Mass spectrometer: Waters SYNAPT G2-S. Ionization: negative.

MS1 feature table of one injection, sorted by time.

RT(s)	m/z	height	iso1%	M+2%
756	682.530	2.2e2	-	-
756	473.276	1.5e2	-	-
757	267.144	3.0e2	-	-
758	299.258	2.2e2	-	-
758	763.570	1.6e2	-	-
759	199.851	2.6e2	-	-
759	196.984	2.2e2	-	-
759	552.854	2.1e2	-	-
759	421.223	1.8e2	-	-
759	500.841	1.7e2	-	-
760	467.407	2.9e2	-	-
760	356.158	2.5e2	-	-
760	667.512	2.2e2	-	-
762	409.257	2.9e2	-	-
762	692.535	2.2e2	-	-
762	878.665	2.1e2	-	-
762	233.973	1.8e2	-	-
763	877.657	2.4e2	-	-
763	377.231	1.4e2	-	-
764	170.943	2.2e2	-	-
764	390.880	2.1e2	-	-
764	222.840	1.7e2	-	-
764	353.145	1.4e2	-	-
765	254.905	2.4e2	-	-
765	197.963	1.9e2	-	-
766	250.143	2.7e2	-	-
766	361.165	1.6e2	-	-
767	172.990	2.5e2	-	-
767	138.019	2.2e2	-	-
767	292.986	2.0e2	-	-
768	626.786	2.0e2	-	-
768	381.173	1.7e2	-	-
768	196.023	1.0e2	-	-
769	267.148	2.4e2	-	-
769	349.239	2.2e2	-	-
769	183.012	2.0e2	-	-
770	186.113	2.4e2	-	-
770	299.258	2.3e2	-	-
770	542.824	1.7e2	-	-
770	173.082	1.5e2	-	-
770	485.278	1.4e2	-	-
771	751.600	1.6e2	-	-
772	213.014	2.5e2	-	-
772	987.784	1.8e2	-	-
774	878.650	2.5e2	-	-
774	114.935	2.4e2	-	-
774	667.511	2.4e2	-	-
774	432.854	1.7e2	-	-
774	807.666	1.4e2	-	-
775	383.351	2.2e2	-	-
775	125.929	2.2e2	-	-
775	225.053	1.7e2	-	-
778	406.851	2.3e2	-	-
778	441.247	2.2e2	-	-
778	213.016	2.1e2	-	-
778	806.619	1.8e2	-	-
778	242.175	1.4e2	-	-
779	474.839	1.7e2	-	-
780	765.614	2.1e2	-	-
780	104.954	2.0e2	-	-
780	529.299	1.3e2	-	-
781	568.828	2.9e2	-	-
781	244.975	2.1e2	-	-
781	280.908	1.5e2	-	-
782	145.931	1.4e2	-	-
783	441.250	2.0e2	-	-
783	121.029	1.7e2	-	-
783	425.359	1.6e2	-	-
784	425.256	2.7e2	-	-
784	356.159	2.5e2	-	-
784	338.865	2.3e2	-	-
786	653.495	2.7e2	-	-
786	292.984	2.2e2	-	-
786	353.143	1.6e2	-	-
787	542.825	2.0e2	-	-
788	609.554	1.8e2	-	-
788	341.002	1.5e2	-	-
789	377.159	1.6e2	-	-
790	763.567	2.4e2	-	-
790	186.113	2.3e2	-	-
790	233.155	1.3e2	-	-
791	383.190	2.8e2	-	-
791	225.053	1.6e2	-	-
794	145.924	2.5e2	-	-
796	212.910	2.1e2	-	-
796	361.165	1.9e2	-	-
798	184.916	2.9e2	-	-
798	197.963	2.6e2	-	-
799	333.134	2.7e2	-	-
806	524.771	2.9e2	-	-
806	166.924	2.8e2	-	-
806	440.813	2.5e2	-	-
806	188.948	2.5e2	-	-
807	296.864	2.5e2	-	-
807	325.831	2.3e2	-	-
808	174.864	2.8e2	-	-
808	309.861	2.7e2	-	-
808	508.750	2.2e2	-	-
810	117.929	2.5e2	-	-
810	570.714	2.4e2	-	-
810	538.746	2.3e2	-	-
810	100.954	2.2e2	-	-
811	398.790	2.2e2	-	-
811	454.816	2.0e2	-	-
811	118.966	1.8e2	-	-
812	370.867	2.9e2	-	-
812	136.984	2.2e2	-	-
812	455.782	2.0e2	-	-
813	304.866	2.8e2	-	-
813	435.815	1.7e2	-	-
814	476.810	2.3e2	-	-
815	456.753	2.8e2	-	-
815	241.912	2.0e2	-	-
816	134.987	2.2e2	-	-
816	469.786	1.5e2	-	-
816	146.923	1.5e2	-	-
817	379.818	2.9e2	-	-
817	261.869	2.6e2	-	-
817	440.887	1.4e2	-	-
818	200.881	2.5e2	-	-
818	182.921	2.4e2	-	-
818	453.815	2.0e2	-	-
818	460.833	1.9e2	-	-
818	338.837	1.3e2	-	-
819	221.877	3.0e2	-	-
819	441.789	2.6e2	-	-
819	237.910	1.7e2	-	-
819	290.883	1.7e2	-	-
820	394.891	2.7e2	-	-
820	523.777	2.2e2	-	-
820	187.881	1.9e2	-	-
820	439.810	1.9e2	-	-
822	210.950	2.2e2	-	-
822	492.771	2.1e2	-	-
822	152.978	2.0e2	-	-
822	205.936	2.0e2	-	-
822	371.899	1.9e2	-	-
822	628.733	1.7e2	-	-
822	238.918	9.7e1	-	-
823	443.829	2.9e2	-	-
823	231.871	2.6e2	-	-
823	311.167	2.4e2	-	-
823	492.803	2.1e2	-	-
823	475.805	1.7e2	-	-
823	268.865	1.6e2	-	-
824	357.835	2.4e2	-	-
824	339.862	2.2e2	-	-
824	354.834	1.6e2	-	-
825	237.908	2.9e2	-	-
825	437.846	2.8e2	-	-
825	605.751	1.8e2	-	-
825	209.927	1.7e2	-	-
825	618.785	1.7e2	-	-
826	324.855	2.3e2	-	-
827	241.902	3.0e2	-	-
827	346.839	2.4e2	-	-
828	401.830	2.1e2	-	-
828	524.738	1.8e2	-	-
829	385.187	2.2e2	-	-
829	196.914	1.8e2	-	-
830	233.930	2.9e2	-	-
830	488.824	2.9e2	-	-
830	271.874	1.9e2	-	-
830	218.982	1.5e2	-	-
831	475.800	1.1e2	-	-
834	427.861	2.1e2	-	-
834	117.928	1.8e2	-	-
834	469.818	1.7e2	-	-
834	118.966	1.3e2	-	-
834	521.774	1.1e2	-	-
835	489.827	2.9e2	-	-
836	230.881	2.4e2	-	-
836	377.844	1.8e2	-	-
836	237.929	1.6e2	-	-
836	290.884	1.6e2	-	-
836	394.891	1.2e2	-	-
837	339.864	2.2e2	-	-
837	505.801	1.7e2	-	-
837	339.833	1.5e2	-	-
838	407.813	2.2e2	-	-
838	158.980	1.8e2	-	-
838	463.766	1.8e2	-	-
838	176.961	1.6e2	-	-
838	245.860	1.6e2	-	-
838	308.858	1.6e2	-	-
838	281.855	1.5e2	-	-
838	329.871	1.5e2	-	-
838	119.932	1.3e2	-	-
839	196.914	2.0e2	-	-
839	160.893	1.8e2	-	-
840	433.869	1.9e2	-	-
841	237.924	1.7e2	-	-
841	256.237	1.5e2	-	-
842	311.167	1.8e2	-	-
843	359.871	2.9e2	-	-
843	474.190	1.7e2	-	-
843	392.850	1.5e2	-	-
843	308.864	1.3e2	-	-
844	205.935	2.5e2	-	-
844	371.897	2.2e2	-	-
